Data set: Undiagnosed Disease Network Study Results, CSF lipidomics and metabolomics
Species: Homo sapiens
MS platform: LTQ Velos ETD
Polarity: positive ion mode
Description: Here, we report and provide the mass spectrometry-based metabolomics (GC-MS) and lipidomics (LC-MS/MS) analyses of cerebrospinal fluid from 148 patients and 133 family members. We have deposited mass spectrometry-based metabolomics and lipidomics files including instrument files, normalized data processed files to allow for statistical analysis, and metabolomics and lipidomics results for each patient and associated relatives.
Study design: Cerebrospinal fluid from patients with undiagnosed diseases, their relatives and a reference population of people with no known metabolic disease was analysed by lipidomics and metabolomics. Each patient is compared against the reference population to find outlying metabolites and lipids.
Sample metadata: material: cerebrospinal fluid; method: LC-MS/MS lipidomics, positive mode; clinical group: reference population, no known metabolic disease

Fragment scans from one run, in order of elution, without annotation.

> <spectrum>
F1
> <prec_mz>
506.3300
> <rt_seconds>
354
No. | mz | RA
1 | 133.086 | 0.06
2 | 152.000 | 0.04
3 | 245.155 | 0.05
4 | 249.850 | 0.04
5 | 327.219 | 0.05
6 | 375.168 | 0.09
7 | 376.176 | 0.49
8 | 377.179 | 0.85
9 | 401.396 | 0.05
10 | 432.239 | 0.27
11 | 433.242 | 1.00
12 | 472.061 | 0.04
13 | 489.305 | 0.73

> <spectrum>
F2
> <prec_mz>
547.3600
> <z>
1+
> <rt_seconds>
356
No. | mz | RA
1 | 207.945 | 0.04
2 | 343.888 | 0.05
3 | 353.139 | 0.06
4 | 417.305 | 0.04
5 | 455.434 | 0.05
6 | 473.381 | 0.06
7 | 487.335 | 1.00
8 | 488.417 | 0.29
9 | 489.130 | 0.05
10 | 491.216 | 0.08
11 | 501.346 | 0.04
12 | 503.250 | 0.10
13 | 511.409 | 0.11
14 | 512.174 | 0.05
15 | 529.343 | 0.72
16 | 530.373 | 0.53
17 | 538.219 | 0.85
18 | 538.949 | 0.23

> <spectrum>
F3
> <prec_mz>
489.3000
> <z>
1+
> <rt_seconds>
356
No. | mz | RA
1 | 376.186 | 0.07
2 | 377.176 | 0.09
3 | 431.294 | 0.09
4 | 432.272 | 0.52
5 | 433.244 | 0.99
6 | 470.758 | 0.05
7 | 471.392 | 0.96
8 | 472.356 | 1.00

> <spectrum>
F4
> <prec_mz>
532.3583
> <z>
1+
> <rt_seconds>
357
No. | mz | RA
1 | 431.264 | 0.19
2 | 487.330 | 0.88
3 | 515.361 | 1.00

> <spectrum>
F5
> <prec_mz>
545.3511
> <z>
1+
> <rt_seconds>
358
No. | mz | RA
1 | 169.128 | 0.10
2 | 179.137 | 0.04
3 | 227.219 | 0.05
4 | 231.274 | 0.25
5 | 251.279 | 0.05
6 | 268.032 | 0.13
7 | 271.288 | 0.16
8 | 295.297 | 0.09
9 | 327.168 | 0.21
10 | 343.054 | 0.08
11 | 355.073 | 0.04
12 | 370.222 | 0.08
13 | 372.371 | 0.05
14 | 407.404 | 0.04
15 | 411.263 | 0.08
16 | 413.095 | 0.07
17 | 415.269 | 0.14
18 | 451.536 | 0.05
19 | 468.513 | 0.15
20 | 471.264 | 0.12
21 | 473.488 | 0.26
22 | 485.250 | 0.13
23 | 515.012 | 0.09
24 | 522.109 | 0.14
25 | 527.351 | 0.33
26 | 528.258 | 0.29
27 | 536.934 | 0.14
28 | 545.346 | 1.00

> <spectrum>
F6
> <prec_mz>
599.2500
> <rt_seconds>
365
No. | mz | RA
1 | 102.068 | 0.06
2 | 124.081 | 0.05
3 | 133.086 | 0.27
4 | 177.113 | 0.11
5 | 283.110 | 0.06
6 | 313.121 | 0.28
7 | 369.184 | 0.14
8 | 487.130 | 0.12
9 | 543.193 | 1.00
10 | 599.256 | 0.60

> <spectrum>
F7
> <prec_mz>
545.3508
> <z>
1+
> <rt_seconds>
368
No. | mz | RA
1 | 311.067 | 0.13
2 | 315.278 | 0.07
3 | 335.218 | 0.07
4 | 339.220 | 0.08
5 | 357.166 | 0.08
6 | 383.214 | 0.08
7 | 385.087 | 0.08
8 | 413.318 | 0.08
9 | 415.292 | 0.13
10 | 457.347 | 0.22
11 | 460.247 | 0.10
12 | 469.342 | 0.08
13 | 471.220 | 0.10
14 | 472.361 | 0.50
15 | 473.826 | 0.07
16 | 478.462 | 0.78
17 | 479.230 | 0.12
18 | 485.221 | 0.62
19 | 487.254 | 0.26
20 | 489.151 | 0.53
21 | 501.087 | 0.16
22 | 503.213 | 0.09
23 | 509.352 | 0.16
24 | 510.177 | 0.15
25 | 513.323 | 0.07
26 | 527.275 | 1.00
27 | 528.378 | 0.56
28 | 533.180 | 0.17

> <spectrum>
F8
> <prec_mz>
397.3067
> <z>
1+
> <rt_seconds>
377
No. | mz | RA
1 | 165.080 | 0.07
2 | 177.161 | 0.07
3 | 197.045 | 0.07
4 | 209.187 | 0.11
5 | 211.236 | 0.07
6 | 223.170 | 0.10
7 | 251.171 | 0.08
8 | 261.167 | 0.06
9 | 265.205 | 0.07
10 | 267.064 | 0.09
11 | 271.148 | 0.22
12 | 279.150 | 0.06
13 | 285.221 | 0.06
14 | 289.878 | 0.11
15 | 297.137 | 0.08
16 | 309.117 | 0.28
17 | 317.196 | 0.06
18 | 321.321 | 0.06
19 | 323.219 | 0.12
20 | 337.196 | 0.53
21 | 338.201 | 0.13
22 | 339.261 | 0.23
23 | 341.304 | 0.07
24 | 351.311 | 0.18
25 | 361.317 | 0.19
26 | 365.200 | 0.09
27 | 379.223 | 1.00
28 | 380.251 | 0.22

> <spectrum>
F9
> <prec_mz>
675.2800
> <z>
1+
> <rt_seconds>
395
No. | mz | RA
1 | 200.990 | 0.05
2 | 333.085 | 0.15
3 | 389.148 | 0.18
4 | 507.094 | 0.21
5 | 562.163 | 0.12
6 | 563.157 | 1.00
7 | 618.226 | 0.07
8 | 619.220 | 0.72
9 | 675.284 | 0.14

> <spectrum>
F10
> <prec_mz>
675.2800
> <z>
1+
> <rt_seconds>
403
No. | mz | RA
1 | 200.990 | 0.05
2 | 333.084 | 0.15
3 | 389.147 | 0.17
4 | 506.099 | 0.04
5 | 507.093 | 0.22
6 | 561.160 | 0.05
7 | 562.162 | 0.18
8 | 563.157 | 1.00
9 | 618.225 | 0.12
10 | 619.219 | 0.70
11 | 675.283 | 0.14

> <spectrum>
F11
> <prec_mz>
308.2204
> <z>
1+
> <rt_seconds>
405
No. | mz | RA
1 | 102.073 | 0.01
2 | 115.094 | 0.02
3 | 117.074 | 0.01
4 | 121.029 | 0.02
5 | 129.073 | 0.16
6 | 133.105 | 0.01
7 | 135.084 | 0.01
8 | 143.089 | 0.02
9 | 168.175 | 0.01
10 | 171.120 | 0.13
11 | 176.111 | 0.03
12 | 213.055 | 0.01
13 | 218.158 | 0.01
14 | 271.233 | 0.01
15 | 272.238 | 0.01
16 | 289.244 | 0.01
17 | 290.175 | 0.01
18 | 290.246 | 0.01
19 | 308.221 | 1.00

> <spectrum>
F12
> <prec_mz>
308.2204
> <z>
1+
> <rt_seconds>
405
No. | mz | RA
1 | 129.096 | 0.05
2 | 155.131 | 0.01
3 | 156.196 | 0.01
4 | 171.149 | 0.07
5 | 176.082 | 0.10
6 | 194.183 | 0.01
7 | 209.220 | 0.01
8 | 218.145 | 0.07
9 | 247.993 | 0.01
10 | 266.257 | 0.01
11 | 269.172 | 0.01
12 | 270.228 | 0.03
13 | 271.251 | 0.05
14 | 272.242 | 0.06
15 | 273.239 | 0.01
16 | 288.181 | 0.01
17 | 289.218 | 0.06
18 | 290.240 | 0.13
19 | 291.191 | 0.02
20 | 308.223 | 1.00

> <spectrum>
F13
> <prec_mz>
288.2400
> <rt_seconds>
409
No. | mz | RA
1 | 104.061 | 0.05
2 | 105.071 | 0.05
3 | 106.086 | 0.15
4 | 155.186 | 0.04
5 | 173.217 | 0.06
6 | 201.190 | 0.10
7 | 202.215 | 0.12
8 | 213.187 | 0.04
9 | 214.271 | 0.05
10 | 215.188 | 0.05
11 | 216.184 | 0.08
12 | 227.202 | 0.10
13 | 228.205 | 0.07
14 | 230.281 | 0.07
15 | 231.272 | 0.04
16 | 232.211 | 0.08
17 | 246.247 | 0.05
18 | 260.272 | 0.05
19 | 269.259 | 0.36
20 | 270.221 | 1.00
21 | 271.119 | 0.07
22 | 288.239 | 0.54

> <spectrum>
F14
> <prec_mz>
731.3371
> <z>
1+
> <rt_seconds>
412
No. | mz | RA
1 | 521.254 | 0.05
2 | 531.358 | 0.04
3 | 623.810 | 0.05
4 | 654.491 | 0.09
5 | 670.902 | 0.06
6 | 671.601 | 0.05
7 | 673.319 | 1.00
8 | 675.362 | 0.05
9 | 693.021 | 0.06
10 | 699.515 | 0.05
11 | 712.532 | 0.08
12 | 713.568 | 0.37
13 | 714.554 | 0.17

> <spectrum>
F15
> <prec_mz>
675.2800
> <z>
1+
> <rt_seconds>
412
No. | mz | RA
1 | 200.990 | 0.05
2 | 333.084 | 0.15
3 | 389.147 | 0.18
4 | 507.093 | 0.21
5 | 561.159 | 0.04
6 | 562.162 | 0.17
7 | 563.157 | 1.00
8 | 618.225 | 0.11
9 | 619.220 | 0.71
10 | 675.283 | 0.14

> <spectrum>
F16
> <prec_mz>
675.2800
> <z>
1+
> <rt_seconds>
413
No. | mz | RA
1 | 563.148 | 0.06
2 | 568.872 | 0.12
3 | 618.488 | 0.16
4 | 619.244 | 1.00

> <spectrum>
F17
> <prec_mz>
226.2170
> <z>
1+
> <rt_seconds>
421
No. | mz | RA
1 | 107.114 | 0.04
2 | 109.123 | 0.06
3 | 121.082 | 0.04
4 | 122.113 | 0.06
5 | 123.076 | 0.38
6 | 126.125 | 0.07
7 | 127.163 | 0.08
8 | 128.143 | 0.07
9 | 138.174 | 0.05
10 | 140.181 | 0.09
11 | 141.057 | 0.94
12 | 142.043 | 0.05
13 | 150.121 | 0.39
14 | 152.011 | 0.07
15 | 154.115 | 0.10
16 | 155.110 | 0.11
17 | 165.119 | 0.07
18 | 166.135 | 0.85
19 | 167.138 | 1.00
20 | 169.147 | 0.09
21 | 180.234 | 0.25
22 | 184.161 | 0.08
23 | 194.159 | 0.06
24 | 208.108 | 0.78
25 | 209.164 | 0.53

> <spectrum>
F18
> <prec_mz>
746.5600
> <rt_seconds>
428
No. | mz | RA
1 | 547.360 | 1.00
2 | 729.518 | 0.19

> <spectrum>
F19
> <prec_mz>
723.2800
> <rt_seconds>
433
No. | mz | RA
1 | 367.026 | 0.21
2 | 423.105 | 0.09
3 | 437.137 | 0.19
4 | 611.143 | 0.04
5 | 667.222 | 1.00
6 | 705.504 | 0.05

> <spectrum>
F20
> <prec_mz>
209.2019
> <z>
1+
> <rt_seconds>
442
No. | mz | RA
1 | 123.101 | 0.04
2 | 139.130 | 0.26
3 | 149.075 | 0.34
4 | 151.168 | 0.14
5 | 152.148 | 0.25
6 | 173.220 | 0.05
7 | 177.117 | 0.06
8 | 181.070 | 0.14
9 | 182.214 | 0.44
10 | 191.149 | 1.00
11 | 192.123 | 0.15

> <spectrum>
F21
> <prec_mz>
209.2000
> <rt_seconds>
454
No. | mz | RA
1 | 113.149 | 0.05
2 | 123.156 | 0.05
3 | 124.128 | 0.05
4 | 149.128 | 0.30
5 | 151.128 | 0.12
6 | 167.182 | 0.36
7 | 181.170 | 0.07
8 | 182.172 | 0.45
9 | 191.125 | 1.00
10 | 192.213 | 0.16

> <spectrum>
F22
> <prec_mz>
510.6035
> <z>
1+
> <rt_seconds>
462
No. | mz | RA
1 | 133.085 | 0.05
2 | 134.091 | 0.04
3 | 162.111 | 0.08
4 | 163.118 | 0.47
5 | 164.124 | 0.33
6 | 191.090 | 0.40
7 | 192.097 | 1.00
8 | 193.103 | 0.36
9 | 210.130 | 0.60

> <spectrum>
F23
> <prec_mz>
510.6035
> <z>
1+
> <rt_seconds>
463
No. | mz | RA
1 | 163.172 | 0.12
2 | 191.129 | 0.16
3 | 192.103 | 0.35
4 | 193.108 | 0.13
5 | 209.155 | 0.08
6 | 210.124 | 1.00
7 | 211.100 | 0.08
8 | 490.706 | 0.05
9 | 491.693 | 0.42
10 | 493.374 | 0.07

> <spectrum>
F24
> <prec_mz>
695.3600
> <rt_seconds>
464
No. | mz | RA
1 | 625.984 | 0.05
2 | 637.294 | 1.00
3 | 638.334 | 0.13
4 | 652.564 | 0.08
5 | 653.584 | 0.04
6 | 656.903 | 0.16
7 | 658.343 | 0.13
8 | 659.366 | 0.47
9 | 660.378 | 0.14
10 | 661.414 | 0.05
11 | 677.465 | 0.08
12 | 678.581 | 0.05
13 | 679.524 | 0.07
14 | 686.634 | 0.81
15 | 687.571 | 0.52
16 | 688.466 | 0.17

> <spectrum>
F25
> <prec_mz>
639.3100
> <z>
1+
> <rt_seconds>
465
No. | mz | RA
1 | 393.087 | 0.05
2 | 394.091 | 0.08
3 | 395.093 | 0.07
4 | 526.185 | 0.16
5 | 527.188 | 0.29
6 | 582.248 | 0.27
7 | 583.251 | 1.00
8 | 639.314 | 0.15

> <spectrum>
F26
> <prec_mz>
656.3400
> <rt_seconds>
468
No. | mz | RA
1 | 600.432 | 0.05
2 | 639.336 | 1.00

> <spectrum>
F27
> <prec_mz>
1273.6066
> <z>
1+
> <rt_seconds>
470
No. | mz | RA
1 | 337.025 | 0.06
2 | 393.089 | 0.08
3 | 469.112 | 0.05
4 | 525.176 | 0.37
5 | 526.158 | 0.04
6 | 581.245 | 1.00
7 | 637.306 | 0.25

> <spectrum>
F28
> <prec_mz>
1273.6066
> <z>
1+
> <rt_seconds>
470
No. | mz | RA
1 | 525.168 | 0.11
2 | 581.234 | 0.37
3 | 637.281 | 1.00

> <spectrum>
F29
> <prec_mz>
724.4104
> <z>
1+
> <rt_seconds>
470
No. | mz | RA
1 | 227.216 | 0.21
2 | 309.343 | 0.13
3 | 329.250 | 0.13
4 | 346.164 | 0.24
5 | 347.284 | 0.14
6 | 380.424 | 0.20
7 | 445.377 | 0.11
8 | 491.380 | 0.17
9 | 518.407 | 0.18
10 | 522.482 | 0.21
11 | 548.199 | 0.19
12 | 581.418 | 0.13
13 | 591.415 | 0.12
14 | 593.276 | 0.19
15 | 594.358 | 0.27
16 | 622.688 | 0.12
17 | 637.476 | 0.40
18 | 638.695 | 0.48
19 | 642.877 | 0.32
20 | 652.093 | 0.13
21 | 655.228 | 0.16
22 | 660.450 | 0.12
23 | 668.221 | 0.13
24 | 672.955 | 0.17
25 | 675.763 | 0.32
26 | 690.697 | 0.20
27 | 706.629 | 1.00
28 | 707.728 | 0.29

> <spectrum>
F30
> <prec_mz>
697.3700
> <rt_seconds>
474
No. | mz | RA
1 | 625.954 | 0.12
2 | 637.280 | 1.00
3 | 638.368 | 0.06
4 | 659.277 | 0.50
5 | 660.380 | 0.10
6 | 688.290 | 0.15
7 | 688.979 | 0.09
8 | 697.379 | 0.09
